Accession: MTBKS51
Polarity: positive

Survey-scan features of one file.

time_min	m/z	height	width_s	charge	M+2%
15.46	100.961	3.1e1	4	-	-
15.47	658.514	1.2e2	11	-	-
15.47	527.434	7.7e1	13	-	-
15.47	547.505	6.2e1	4	-	-
15.47	473.362	6.0e1	5	-	-
15.47	593.571	5.9e1	5	-	-
15.47	607.588	5.6e1	4	-	-
15.47	449.387	5.4e1	5	-	-
15.47	149.027	4.5e1	8	-	-
15.47	609.620	4.4e1	3	-	-
15.47	409.347	4.3e1	3	-	-
15.47	302.902	3.8e1	7	-	-
15.47	560.523	1.1e2	4	-	-
15.47	532.486	1.1e2	12	-	-
15.47	575.531	6.2e1	7	-	-
15.47	513.415	5.9e1	5	-	-
15.47	437.376	5.5e1	5	-	-
15.47	407.338	3.8e1	8	-	-
15.47	610.509	3.6e1	4	-	-
15.47	291.254	3.6e1	9	-	-
15.47	114.017	3.3e1	11	-	-
15.47	368.313	3.2e1	11	-	-
15.47	718.549	3.2e1	5	-	-
15.48	436.383	6.9e1	9	-	-
15.48	380.332	6.3e1	8	-	-
15.48	491.432	5.9e1	8	-	-
15.48	488.408	5.5e1	8	-	-
15.48	633.623	4.0e1	3	-	-
15.48	658.633	4.0e1	10	-	-
15.48	649.641	3.9e1	3	-	-
15.48	570.595	3.1e1	4	-	-
15.49	410.351	1.0e2	4	-	-
15.49	504.453	8.7e1	15	-	-
15.49	555.582	3.5e1	4	-	-
15.49	612.626	3.3e1	6	-	-
15.50	552.538	1.2e2	4	-	-
15.50	568.587	7.2e1	4	-	-
15.50	451.393	5.7e1	6	-	-
15.50	291.258	3.9e1	7	-	-
15.50	156.994	3.8e1	5	-	-
15.50	282.279	3.5e1	8	-	-
15.50	354.294	3.5e1	10	-	-
15.50	660.506	3.4e1	4	-	-
15.51	614.491	1.2e2	3	-	-
15.51	590.564	8.6e1	27	-	-
15.51	598.509	7.5e1	5	-	-
15.51	481.448	6.8e1	10	-	-
15.51	567.562	5.5e1	6	-	-
15.51	357.266	5.5e1	11	-	-
15.51	553.441	4.3e1	8	-	-
15.51	313.904	3.8e1	5	-	-
15.51	575.412	3.5e1	4	-	-
15.52	466.427	1.1e2	10	-	-
15.52	452.402	1.0e2	15	-	-
15.52	521.488	8.5e1	9	-	-
15.52	554.568	7.5e1	11	-	-
15.52	647.623	3.6e1	6	-	-
15.52	702.692	3.0e1	10	-	-
15.52	628.548	8.9e1	2	-	-
15.52	563.530	7.7e1	4	-	-
15.52	591.560	7.4e1	10	-	-
15.52	487.372	6.7e1	16	-	-
15.52	660.638	6.0e1	10	-	-
15.52	245.885	4.9e1	4	-	-
15.52	165.992	4.8e1	23	-	-
15.52	527.539	4.0e1	4	-	-
15.52	652.677	3.8e1	6	-	-
15.53	507.467	9.0e1	32	-	-
15.53	271.277	8.3e1	7	1	-
15.53	464.413	7.4e1	8	-	-
15.53	575.523	6.4e1	7	-	-
15.53	582.600	6.4e1	4	-	-
15.53	449.380	5.2e1	8	-	-
15.53	415.308	4.8e1	3	-	-
15.53	368.308	4.1e1	4	-	-
15.53	714.582	4.0e1	5	-	-
15.53	541.548	3.7e1	3	-	-
15.53	678.256	3.2e1	5	-	-
15.54	223.991	8.8e1	20	-	-
15.54	529.427	8.8e1	3	-	-
15.54	544.483	8.6e1	30	-	-
15.54	484.483	8.2e1	10	-	-
15.54	396.335	7.8e1	24	-	-
15.54	493.451	6.6e1	5	-	-
15.54	517.442	6.0e1	5	-	-
15.54	553.543	6.0e1	13	-	-
15.54	607.595	4.7e1	4	-	-
15.54	338.343	4.1e1	23	-	-
15.54	663.479	3.8e1	4	-	-
15.55	560.517	1.2e2	7	-	-
15.55	526.433	1.1e2	14	-	-
15.55	608.604	1.0e2	20	-	-
15.55	620.611	8.7e1	8	1	-
15.55	547.495	8.2e1	8	-	-
15.55	571.478	8.0e1	11	-	-
15.55	396.341	7.1e1	4	-	-
15.55	634.630	7.0e1	7	-	-
15.55	644.488	5.4e1	4	-	-
15.55	286.907	4.6e1	4	-	-
15.55	514.530	4.1e1	4	-	-
15.55	499.509	3.7e1	5	-	-
15.56	618.598	9.0e1	14	1	-
15.56	511.496	8.2e1	11	-	-
15.56	503.419	7.7e1	3	-	-
15.56	465.407	7.3e1	23	-	-
15.56	554.466	6.1e1	4	-	-
15.56	453.412	5.7e1	5	-	-
15.56	489.418	5.7e1	10	-	-
15.56	553.547	5.2e1	6	-	-
15.56	453.781	5.2e1	8	-	-
15.56	429.322	5.0e1	4	-	-
15.56	185.986	3.2e1	8	-	-
15.57	509.482	9.6e1	24	-	-
15.57	605.571	7.3e1	4	-	-
15.57	475.399	6.4e1	26	-	-
15.57	456.450	5.7e1	4	-	-
15.57	441.355	5.4e1	3	-	-
15.57	513.523	5.3e1	3	-	-
15.57	626.561	5.1e1	6	-	-
15.57	494.813	4.9e1	19	-	-
15.57	640.591	3.9e1	4	-	-
15.57	744.589	3.7e1	4	-	-
15.58	565.542	1.0e2	9	-	-
15.58	445.324	8.4e1	8	-	-
15.58	495.465	7.3e1	2	-	-
15.58	391.289	6.1e1	15	-	-
15.58	623.625	4.9e1	7	-	-
15.58	101.507	4.1e1	8	-	-
15.58	485.491	3.7e1	8	-	-
15.58	795.527	3.5e1	4	-	-
15.58	402.290	3.1e1	4	-	-
15.58	454.377	1.1e2	6	-	-
15.58	537.516	1.0e2	23	-	-
15.58	577.540	7.0e1	6	-	-
15.58	491.438	6.7e1	5	-	-
15.58	648.647	6.5e1	4	-	-
15.58	419.333	5.9e1	7	-	-
15.58	616.457	5.7e1	7	-	-
15.58	515.422	5.6e1	9	-	-
15.58	475.405	5.2e1	6	-	-
15.58	747.573	4.3e1	10	-	-
15.58	412.384	3.9e1	5	-	-
15.58	583.595	3.4e1	8	-	-
15.58	472.480	3.2e1	7	-	-
15.58	528.546	3.1e1	5	-	-
15.59	485.384	1.0e2	10	-	-
15.59	594.596	9.9e1	12	-	-
15.59	335.278	8.6e1	18	-	-
15.59	615.517	8.5e1	6	-	-
15.59	561.512	8.1e1	6	-	-
15.59	632.610	8.1e1	13	-	-
15.59	477.415	7.2e1	18	-	-
15.59	616.580	6.9e1	10	-	-
15.59	616.469	6.5e1	5	-	-
15.59	435.363	6.2e1	7	-	-
15.59	499.402	6.2e1	6	-	-
15.59	650.658	5.9e1	8	-	-
15.59	421.348	5.9e1	11	-	-
15.59	613.527	5.2e1	3	-	-
15.59	393.319	4.4e1	13	-	-
15.59	555.458	4.1e1	6	-	-
15.59	313.239	3.5e1	2	-	-
15.59	688.506	3.4e1	4	-	-
15.59	217.103	3.2e1	4	-	-
15.59	241.885	3.0e1	5	-	-
15.59	149.951	3.0e1	10	-	-
15.60	512.412	1.0e2	19	-	-
15.60	443.334	7.5e1	8	-	-
15.60	525.521	7.3e1	17	-	-
15.60	447.368	6.2e1	7	-	-
15.60	473.375	5.9e1	5	-	-
15.60	380.333	5.3e1	7	-	-
15.60	457.346	4.3e1	6	-	-
15.60	426.406	4.0e1	9	-	-
15.60	678.680	3.9e1	5	-	-
15.60	597.518	3.8e1	6	-	-
15.60	420.347	3.1e1	5	-	-
15.61	526.532	9.1e1	13	-	-
15.61	543.456	7.5e1	7	-	-
15.61	599.512	7.0e1	8	-	-
15.61	476.419	6.4e1	17	-	-
15.61	437.379	5.6e1	4	-	-
15.61	439.395	4.9e1	5	-	-
15.61	541.446	4.8e1	8	-	-
15.61	621.417	3.8e1	3	-	-
15.62	463.398	7.6e1	6	-	-
15.62	610.627	7.0e1	16	-	-
15.62	357.259	6.8e1	14	-	-
15.62	545.478	6.7e1	5	-	-
15.62	662.652	6.1e1	17	-	-
15.62	503.431	5.5e1	3	-	-
15.62	394.348	5.2e1	5	-	-
15.62	639.657	3.2e1	4	-	-
15.62	373.242	3.1e1	7	-	-
15.63	421.353	7.8e1	7	-	-
15.63	648.634	7.1e1	5	-	-
15.63	559.497	6.4e1	4	-	-
15.63	746.564	6.3e1	4	-	-
15.63	605.583	5.5e1	4	-	-
15.63	627.560	4.2e1	4	-	-
15.63	660.497	3.8e1	5	-	-
15.63	661.501	3.8e1	5	-	-
15.63	302.899	3.3e1	5	-	-
15.63	512.515	1.2e2	29	-	-
15.63	551.530	1.0e2	15	-	-
15.63	560.524	9.7e1	2	-	-
15.63	380.327	6.5e1	5	-	-
15.63	644.612	6.0e1	8	-	-
15.63	397.331	5.7e1	4	-	-
15.63	624.636	5.6e1	5	-	-
15.63	554.449	5.4e1	4	-	-
15.63	409.347	4.2e1	4	-	-
15.63	417.327	3.1e1	5	-	-
15.64	410.352	1.2e2	13	-	-
15.64	575.539	8.8e1	6	-	-
15.64	547.497	8.4e1	8	-	-
15.64	563.534	8.2e1	8	-	-
15.64	491.431	6.7e1	9	-	-
15.64	603.566	6.5e1	4	-	-
15.64	499.502	6.0e1	6	-	-
15.64	674.643	5.4e1	6	-	-
15.64	245.882	4.4e1	20	-	-
15.64	341.286	3.3e1	8	-	-
15.64	172.988	3.2e1	5	-	-
15.64	352.309	3.1e1	3	-	-
15.65	529.432	1.1e2	7	-	-
15.65	509.483	9.7e1	9	-	-
15.65	558.495	8.0e1	4	-	-
15.65	490.433	6.7e1	8	-	-
15.65	450.394	5.7e1	13	-	-
15.65	486.384	5.0e1	8	-	-
15.65	286.906	4.0e1	4	-	-
15.65	485.488	3.1e1	3	-	-
15.66	606.591	1.1e2	14	-	-
15.66	513.521	4.6e1	6	-	-
15.66	174.961	3.2e1	5	-	-
15.67	335.281	8.5e1	12	-	-
15.67	636.626	8.3e1	4	-	-
15.67	436.378	6.4e1	10	-	-
15.67	368.305	3.9e1	7	-	-
15.67	553.450	3.2e1	3	-	-
15.67	675.505	3.0e1	8	-	-
15.68	584.498	8.2e1	4	-	-
15.68	591.569	7.4e1	11	-	-
15.68	408.362	6.8e1	22	-	-
15.68	459.352	6.2e1	15	-	-
15.68	462.399	6.2e1	20	-	-
15.68	433.348	6.2e1	13	-	-
15.68	451.394	5.6e1	10	-	-
15.68	145.957	5.5e1	25	-	-
15.68	474.393	5.3e1	4	-	-
15.68	730.575	3.7e1	7	-	-
15.68	367.321	3.3e1	10	-	-
15.68	327.256	3.1e1	6	-	-
15.69	521.481	1.2e2	13	-	-
15.69	379.304	6.8e1	7	-	-
15.69	449.373	6.6e1	10	-	-
15.69	411.354	6.2e1	6	-	-
15.69	442.427	3.2e1	4	-	-
15.69	526.427	1.1e2	3	-	-
15.69	438.386	1.0e2	13	-	-
15.69	492.456	9.5e1	5	-	-
15.69	568.573	8.7e1	12	-	-
15.69	473.361	7.4e1	5	-	-
15.69	646.628	7.0e1	16	-	-
15.69	394.344	6.1e1	5	-	-
15.69	613.521	5.6e1	3	-	-
15.69	597.609	4.9e1	5	-	-
15.69	790.594	4.9e1	21	-	-
15.70	571.474	8.2e1	10	-	-
15.70	607.585	8.1e1	3	-	-
15.70	650.653	7.2e1	6	-	-
15.70	484.490	6.7e1	24	-	-
15.70	415.299	4.7e1	7	-	-
15.70	286.909	3.8e1	4	-	-
15.71	558.501	1.0e2	3	-	-
15.71	384.352	6.9e1	14	-	-
15.71	425.371	6.1e1	8	-	-
15.71	595.604	5.5e1	5	-	-
15.71	674.653	4.8e1	4	-	-
15.72	540.550	1.2e2	10	-	-
15.72	379.310	7.6e1	4	-	-
15.72	605.574	7.3e1	8	-	-
15.72	483.460	6.6e1	4	-	-
15.72	141.961	6.3e1	7	-	-
15.72	439.386	6.1e1	5	-	-
15.72	454.437	6.0e1	5	-	-
15.72	555.561	5.9e1	7	-	-
15.72	273.167	5.6e1	18	-	-
15.72	684.608	5.2e1	6	-	-
15.72	514.424	5.0e1	8	-	-
15.72	375.270	3.2e1	6	-	-
15.73	532.480	1.2e2	21	-	-
15.73	454.377	1.1e2	6	-	-
15.73	438.391	9.9e1	4	-	-
15.73	533.489	8.0e1	19	-	-
15.73	746.573	6.4e1	7	-	-
15.73	513.510	5.1e1	6	-	-
15.73	625.634	4.3e1	5	-	-
15.73	365.294	4.1e1	7	-	-
15.73	420.349	3.3e1	10	-	-
15.74	487.376	9.1e1	15	-	-
15.74	423.351	8.3e1	7	-	-
15.74	568.583	7.5e1	3	-	-
15.74	406.340	4.2e1	8	-	-
15.74	453.793	3.6e1	10	-	-
15.74	526.537	1.1e2	3	-	-
15.74	512.521	1.0e2	7	-	-
15.74	530.459	8.1e1	13	-	-
15.74	557.463	7.2e1	4	-	-
15.74	601.542	6.6e1	7	-	-
15.74	603.552	6.6e1	4	-	-
15.74	569.480	5.3e1	5	-	-
15.74	657.581	4.5e1	6	-	-
15.74	393.321	4.5e1	5	-	-
15.74	142.989	4.3e1	8	-	-
15.75	628.544	9.6e1	5	-	-
15.75	630.591	8.2e1	8	-	-
15.75	664.667	6.0e1	5	-	-
15.75	621.613	5.7e1	7	-	-
15.75	637.629	5.1e1	4	-	-
15.75	457.346	4.6e1	6	-	-
15.75	633.607	4.4e1	3	-	-
15.76	608.608	1.0e2	11	-	-
15.76	518.466	1.0e2	33	-	-
15.76	452.401	9.4e1	5	-	-
15.76	449.381	7.3e1	6	-	-
15.76	638.649	7.1e1	3	-	-
15.76	676.656	6.2e1	5	-	-
15.76	436.385	5.9e1	3	-	-
15.76	559.503	5.9e1	6	-	-
15.76	446.347	4.6e1	6	-	-
15.76	533.361	3.7e1	5	-	-
15.76	352.297	3.0e1	3	-	-
15.77	482.467	1.1e2	6	-	-
15.77	596.613	8.6e1	23	-	-
15.77	475.390	7.0e1	4	-	-
15.77	707.515	4.7e1	4	-	-
15.77	682.624	4.2e1	4	-	-
15.77	499.511	4.0e1	9	-	-
15.77	751.525	3.9e1	6	-	-
15.78	480.449	1.1e2	29	-	-
15.78	584.500	9.7e1	5	-	-
15.78	366.320	7.9e1	30	-	-
15.78	409.352	4.7e1	10	-	-
15.78	485.493	3.5e1	4	-	-
15.79	477.408	8.7e1	22	-	-
15.79	357.256	8.1e1	9	-	-
15.79	585.498	7.6e1	3	-	-
15.79	640.585	6.0e1	7	-	-
15.79	716.570	5.5e1	6	-	-
15.79	448.373	4.7e1	5	-	-
15.79	353.294	3.8e1	3	-	-
15.80	588.541	1.2e2	4	-	-
15.80	530.468	9.0e1	8	-	-
15.80	459.356	8.2e1	6	-	-
15.80	481.445	6.9e1	8	-	-
15.80	617.574	6.1e1	6	-	-
15.80	633.612	5.5e1	4	-	-
15.80	500.419	5.5e1	4	-	-
15.80	540.437	5.0e1	4	-	-
15.80	686.197	3.8e1	8	-	-
15.80	745.581	3.3e1	4	-	-
15.80	492.451	1.1e2	30	-	-
15.80	537.516	1.1e2	7	-	-
15.80	535.497	1.1e2	29	-	-
15.80	504.449	8.9e1	29	-	-
15.80	557.460	8.5e1	3	-	-
15.80	603.558	7.7e1	4	-	-
15.80	531.460	7.7e1	7	-	-
15.80	662.662	6.1e1	8	-	-
15.80	672.533	5.6e1	7	-	-
15.80	394.348	5.6e1	8	-	-
15.80	661.640	4.7e1	5	-	-
15.80	402.292	4.3e1	5	-	-
15.80	674.491	4.1e1	6	-	-
15.80	669.573	3.9e1	5	-	-
15.80	351.266	3.9e1	8	-	-
15.81	466.425	1.1e2	5	-	-
15.81	622.623	1.0e2	31	-	-
15.81	601.524	1.0e2	4	-	-
15.81	692.632	9.5e1	2	-	-
15.81	517.447	9.3e1	14	-	-
15.81	659.529	9.0e1	6	-	-
15.81	507.459	8.8e1	10	-	-
15.81	582.591	8.4e1	19	-	-
15.81	516.447	8.1e1	16	-	-
15.81	397.339	5.9e1	7	-	-
15.81	619.446	5.2e1	11	-	-
15.81	141.960	4.8e1	10	-	-
15.81	354.288	4.1e1	3	-	-
15.81	672.645	3.5e1	3	-	-
15.82	561.516	1.0e2	7	-	-
15.82	610.619	7.4e1	5	-	-
15.82	674.649	7.1e1	5	-	-
15.82	541.549	6.4e1	9	-	-
15.82	419.332	6.3e1	16	-	-
15.82	409.360	5.5e1	7	-	-
15.82	313.241	4.7e1	6	-	-
15.82	675.491	3.9e1	7	-	-
